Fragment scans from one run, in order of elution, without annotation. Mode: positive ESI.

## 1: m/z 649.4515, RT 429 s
strong (>30%): 649.4526 184.0738
medium (5-30%): 647.2002 104.1064

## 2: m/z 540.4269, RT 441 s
strong (>30%): 340.3208 184.0732
medium (5-30%): 540.4302 538.3817 341.3253 284.2708 283.2632 123.1168
weak (<5%): 366.3348 342.3268 184.0370 104.1075 102.0901 81.0701

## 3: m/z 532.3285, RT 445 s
strong (>30%): 532.3281 312.2995 311.2946
medium (5-30%): 408.3459 102.0919

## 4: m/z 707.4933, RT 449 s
strong (>30%): 707.4923 184.0736
medium (5-30%): 311.2954
weak (<5%): 646.2621 629.2531 522.2789 504.2696 312.2993

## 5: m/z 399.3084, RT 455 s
strong (>30%): 399.3087
weak (<5%): 359.8704 339.2212 331.2179 313.1985 163.0164

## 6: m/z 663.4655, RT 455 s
strong (>30%): 663.4652
medium (5-30%): 184.0762
weak (<5%): 504.4235

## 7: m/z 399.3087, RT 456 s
strong (>30%): 399.3087
medium (5-30%): 175.0168
weak (<5%): 339.2213 331.2216

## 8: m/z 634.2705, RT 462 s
strong (>30%): 634.2644 510.2823 311.2964
medium (5-30%): 511.2939 369.3573 368.3545 312.3008 204.0277 184.0744 142.9381

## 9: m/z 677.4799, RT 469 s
strong (>30%): 677.4822
medium (5-30%): 184.0739
weak (<5%): 185.0771

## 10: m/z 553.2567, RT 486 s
strong (>30%): 553.2577
medium (5-30%): 506.3615 419.1855 339.2213 337.2061

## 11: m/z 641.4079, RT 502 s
strong (>30%): 641.4052
medium (5-30%): 639.3926 639.3460
weak (<5%): 638.3695 301.2108

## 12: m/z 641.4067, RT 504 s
strong (>30%): 641.4077
medium (5-30%): 639.3922
weak (<5%): 639.3136 301.2034

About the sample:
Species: Mus musculus
Mass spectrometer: impact
Preparation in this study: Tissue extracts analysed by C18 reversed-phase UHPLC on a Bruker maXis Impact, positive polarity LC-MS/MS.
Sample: treatment: Candida colonization; material: cervix; method: C18 RP-UHPLC positive maXis Impact
Accession: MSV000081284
